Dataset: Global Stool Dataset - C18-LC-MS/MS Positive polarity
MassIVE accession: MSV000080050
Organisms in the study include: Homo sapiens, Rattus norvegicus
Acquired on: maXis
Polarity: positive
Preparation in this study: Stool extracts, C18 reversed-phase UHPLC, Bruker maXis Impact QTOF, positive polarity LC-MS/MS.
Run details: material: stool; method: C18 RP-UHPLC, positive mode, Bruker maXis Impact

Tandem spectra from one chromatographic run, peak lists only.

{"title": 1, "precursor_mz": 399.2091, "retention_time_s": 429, "mass": [95.049,105.067,131.084,145.100,147.115,159.117,167.089,173.129,199.111,213.160,215.143,222.218,243.137,282.237,283.243,381.196,382.204,382.295,383.209,397.191,397.288,399.209], "rel_int": [22,24,24,20,27,34,19,22,28,19,24,59,20,100,46,47,34,26,49,28,29,82]}

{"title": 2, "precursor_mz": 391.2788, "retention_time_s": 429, "mass": [105.067,107.084,119.086,133.100,143.084,145.100,147.116,149.130,157.100,159.114,161.131,171.115,175.110,199.147,205.121,207.136,213.162,227.138,247.165,337.249,355.259,356.264], "rel_int": [24,18,24,17,19,27,40,18,28,31,34,21,19,35,16,20,53,19,17,19,100,27]}

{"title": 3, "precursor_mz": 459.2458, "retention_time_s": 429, "mass": [107.087,135.115,137.054,141.062,145.102,149.131,159.115,161.126,162.110,163.112,173.131,203.146,213.160,252.136,298.144,299.132,309.254,316.153,362.232,400.172,401.177,402.173], "rel_int": [4,6,4,4,4,3,3,3,100,11,3,4,3,3,12,3,3,6,4,19,6,4]}

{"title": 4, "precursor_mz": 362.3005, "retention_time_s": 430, "mass": [91.054,110.070,115.052,117.068,129.068,131.083,136.108,138.065,141.068,143.082,145.101,147.113,157.100,169.100,189.119,195.113,227.140,270.240,271.242,343.223,360.209,362.302], "rel_int": [29,13,8,12,8,8,7,7,14,7,13,7,9,11,8,10,7,85,15,9,7,100]}

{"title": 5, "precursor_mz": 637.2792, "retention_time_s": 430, "mass": [124.078,166.083,192.098,209.124,231.106,257.122,288.140,289.148,301.151,302.157,303.130,328.138,329.144,330.148,355.260,356.262,373.268,413.160,429.161,431.175,516.225,637.278], "rel_int": [8,7,7,8,7,13,7,11,100,17,20,9,14,9,48,17,16,13,32,29,15,26]}

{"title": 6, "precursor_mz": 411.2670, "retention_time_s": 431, "mass": [131.088,133.100,143.082,147.077,155.067,157.098,166.086,171.136,180.093,180.111,209.132,210.114,212.085,243.129,246.226,255.207,258.115,350.095,351.178,351.244,409.246,411.264], "rel_int": [17,13,21,15,13,21,13,11,11,17,14,12,11,12,11,15,13,11,12,26,11,100]}

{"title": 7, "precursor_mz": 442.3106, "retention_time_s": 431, "mass": [119.085,131.085,133.096,135.080,145.098,156.095,159.112,163.146,166.086,191.106,196.093,215.175,216.180,234.224,246.219,247.223,264.229,265.232,278.243,306.234,324.250,325.253], "rel_int": [8,7,8,9,9,10,13,7,9,7,8,8,7,8,31,10,55,13,25,17,100,36]}

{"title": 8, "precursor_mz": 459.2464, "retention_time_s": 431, "mass": [120.078,121.065,138.049,145.100,149.091,151.109,159.116,161.057,162.111,163.114,165.088,174.137,199.150,252.138,256.131,297.250,298.145,316.152,335.151,348.175,349.143,400.175], "rel_int": [8,8,7,14,10,9,10,9,100,14,9,8,8,11,8,8,17,10,9,8,8,19]}

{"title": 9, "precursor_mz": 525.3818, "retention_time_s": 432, "mass": [123.114,125.067,130.085,141.065,165.088,166.081,171.075,171.113,191.109,195.062,320.287,343.162,348.282,349.288,365.311,366.313,431.277,463.312,464.311,520.238,523.330,525.385], "rel_int": [8,9,14,11,10,9,27,8,8,15,8,9,16,9,100,17,10,17,10,9,32,8]}

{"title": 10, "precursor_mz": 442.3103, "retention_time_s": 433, "mass": [95.086,111.041,119.083,120.080,121.099,133.099,143.083,145.098,149.133,161.135,185.129,196.099,234.220,246.218,264.229,265.233,278.246,279.246,294.238,306.240,324.249,325.252], "rel_int": [7,7,10,10,8,8,6,11,10,6,10,9,7,24,49,8,26,8,6,7,100,14]}

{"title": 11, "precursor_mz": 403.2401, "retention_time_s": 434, "mass": [110.067,141.067,145.096,147.115,157.096,164.072,181.101,187.103,213.174,222.220,223.151,223.223,240.232,254.243,265.228,275.198,282.240,283.241,296.153,383.221,401.223,403.241], "rel_int": [12,26,12,13,12,12,12,13,12,25,15,20,19,20,16,17,100,69,14,20,55,68]}

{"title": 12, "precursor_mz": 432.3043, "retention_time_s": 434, "mass": [109.099,119.085,133.098,145.100,147.115,149.130,158.077,159.114,163.148,173.132,175.145,189.161,201.161,213.162,215.175,254.200,271.203,321.254,339.263,399.319,413.299,414.295], "rel_int": [56,65,65,69,59,42,39,53,50,47,67,41,91,71,42,41,40,38,100,38,62,94]}

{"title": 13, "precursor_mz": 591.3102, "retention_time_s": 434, "mass": [117.069,124.079,134.093,171.076,175.151,180.100,216.140,245.157,299.136,301.155,303.167,341.226,343.161,344.162,383.116,446.350,464.214,466.225,467.234,468.238,589.349,591.313], "rel_int": [9,10,10,11,11,57,11,10,9,12,22,10,100,27,13,9,10,12,16,15,12,18]}

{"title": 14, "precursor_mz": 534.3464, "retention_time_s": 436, "mass": [110.069,119.083,123.114,141.064,145.096,156.076,175.107,182.100,187.103,343.161,386.314,428.328,432.318,474.325,475.325,488.342,489.343,516.320,531.333,532.331,532.347,534.346], "rel_int": [27,5,6,22,7,18,6,6,7,7,10,6,17,15,6,20,8,7,10,14,14,100]}

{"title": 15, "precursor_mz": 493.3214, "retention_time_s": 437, "mass": [95.059,95.085,96.065,113.060,141.064,142.068,143.081,145.101,147.116,149.130,151.110,165.089,175.145,201.162,209.129,339.258,433.302,434.301,435.303,490.345,491.289,493.321], "rel_int": [3,3,3,3,97,6,2,2,3,3,3,6,2,3,2,2,28,9,4,2,4,100]}

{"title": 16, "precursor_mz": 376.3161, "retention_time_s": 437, "mass": [107.085,109.102,119.083,121.098,133.100,135.117,136.119,147.115,149.131,150.133,159.116,163.145,175.146,177.125,181.119,195.134,215.175,249.180,339.262,356.261,357.275,359.290], "rel_int": [40,37,41,52,71,86,39,41,100,37,42,58,41,65,59,64,49,39,39,65,57,74]}

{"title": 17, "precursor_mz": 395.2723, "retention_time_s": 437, "mass": [95.083,107.085,119.084,121.064,123.078,131.084,133.098,141.063,143.085,145.100,149.094,149.130,155.070,159.113,187.146,200.141,255.151,271.122,278.242,318.273,393.257,395.272], "rel_int": [12,12,12,16,14,23,12,19,12,18,13,11,12,12,12,12,12,15,11,12,24,100]}

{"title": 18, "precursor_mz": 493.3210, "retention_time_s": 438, "mass": [95.059,95.085,109.100,121.100,123.053,131.082,133.100,135.117,141.064,142.068,149.130,161.127,165.089,171.113,205.120,217.122,231.135,433.301,434.301,435.304,491.290,493.321], "rel_int": [4,2,1,2,2,2,2,2,100,9,1,1,8,2,4,1,2,33,8,2,2,91]}

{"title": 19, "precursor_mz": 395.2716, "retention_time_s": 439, "mass": [91.053,95.083,119.084,129.070,133.099,135.078,136.070,141.065,143.082,145.100,147.116,155.068,159.115,183.110,191.143,197.101,201.160,271.118,318.270,335.169,393.257,395.271], "rel_int": [12,11,15,12,32,13,11,10,18,11,17,10,16,14,10,9,12,12,9,12,23,100]}

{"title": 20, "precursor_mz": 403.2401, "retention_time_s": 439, "mass": [93.067,105.069,110.068,128.065,129.066,133.100,135.115,141.065,145.102,159.113,161.128,171.113,173.131,210.107,222.215,239.178,240.227,255.208,282.241,383.322,401.221,403.240], "rel_int": [17,16,15,19,16,14,17,15,16,18,19,19,20,15,17,16,15,19,28,19,54,100]}

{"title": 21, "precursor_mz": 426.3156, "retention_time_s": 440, "mass": [114.052,132.063,133.068,142.084,143.091,173.132,197.130,199.143,210.220,248.239,256.220,290.242,308.256,310.268,311.272,322.267,348.285,349.288,350.266,408.306,409.308,410.314], "rel_int": [5,75,6,20,5,5,6,5,5,8,5,5,14,29,5,5,47,14,14,100,20,10]}

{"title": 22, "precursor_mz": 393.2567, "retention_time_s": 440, "mass": [105.068,121.101,133.098,145.100,147.117,149.131,159.115,161.130,163.144,171.114,199.146,201.161,215.176,216.182,247.166,261.179,309.254,327.266,333.238,355.259,373.271,393.256], "rel_int": [30,24,45,44,26,26,21,26,21,22,21,19,87,22,21,26,28,73,20,45,24,100]}

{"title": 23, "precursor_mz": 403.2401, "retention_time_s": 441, "mass": [105.068,107.084,110.070,112.072,131.085,141.066,145.101,159.115,161.131,163.104,166.082,175.146,201.167,213.159,222.216,255.201,282.237,283.242,333.158,359.217,401.226,403.240], "rel_int": [14,12,15,14,12,13,12,11,15,14,12,13,12,17,21,15,17,22,12,12,29,100]}

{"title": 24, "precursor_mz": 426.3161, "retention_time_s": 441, "mass": [95.085,105.067,119.085,131.081,132.063,142.084,181.096,215.182,248.231,292.259,308.253,309.251,310.270,311.270,348.285,349.288,350.269,351.264,408.305,409.310,410.317,426.319], "rel_int": [6,6,6,6,90,20,7,6,9,10,21,8,24,9,47,15,11,5,100,31,12,5]}

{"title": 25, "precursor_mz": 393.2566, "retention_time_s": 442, "mass": [107.086,119.084,131.084,133.098,135.115,143.082,145.099,147.116,149.097,161.130,173.129,199.148,201.161,215.178,216.178,309.252,327.263,333.236,355.259,356.265,373.271,393.257], "rel_int": [16,19,16,21,14,14,20,34,12,16,12,23,21,42,16,20,46,16,30,16,14,100]}

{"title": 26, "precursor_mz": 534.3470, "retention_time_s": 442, "mass": [109.101,110.069,112.086,137.043,141.065,156.074,157.075,166.084,195.137,257.105,386.312,432.315,488.345,489.343,490.358,514.314,514.358,517.290,519.289,531.329,532.327,534.345], "rel_int": [5,20,5,5,7,16,5,5,5,5,7,11,24,9,7,5,5,6,7,5,12,100]}

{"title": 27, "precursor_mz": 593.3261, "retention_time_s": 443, "mass": [124.075,162.086,164.069,166.086,179.093,180.101,181.103,303.167,304.170,343.162,344.167,345.172,466.229,467.229,468.243,469.246,591.311], "rel_int": [3,2,2,2,1,100,15,52,12,23,12,4,2,1,8,3,2]}

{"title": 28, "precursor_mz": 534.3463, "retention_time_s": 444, "mass": [110.071,113.059,121.103,137.045,141.064,144.059,155.079,156.074,157.077,221.116,260.160,387.318,476.344,488.341,488.436,489.341,491.365,513.307,531.323,532.327,532.361,534.347], "rel_int": [16,7,6,13,8,6,6,25,9,7,6,7,7,19,6,12,6,12,12,11,9,100]}

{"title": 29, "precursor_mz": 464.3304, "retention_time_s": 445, "mass": [119.085,132.009,135.114,157.098,159.117,161.131,171.114,172.094,187.146,201.162,211.145,215.175,227.175,243.208,269.185,271.201,295.241,321.252,339.263,410.296,428.309,429.312], "rel_int": [17,17,25,20,18,23,20,31,19,21,18,22,19,21,21,28,19,32,58,21,100,47]}

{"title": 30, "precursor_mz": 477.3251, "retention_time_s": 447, "mass": [123.042,124.074,141.065,142.068,143.084,157.099,163.073,165.089,187.144,268.103,277.140,281.225,283.230,285.187,452.207,457.294,459.317,460.319,461.317,463.383,475.321,477.327], "rel_int": [7,6,66,11,10,7,7,8,9,9,6,6,9,6,11,7,100,31,8,7,10,34]}
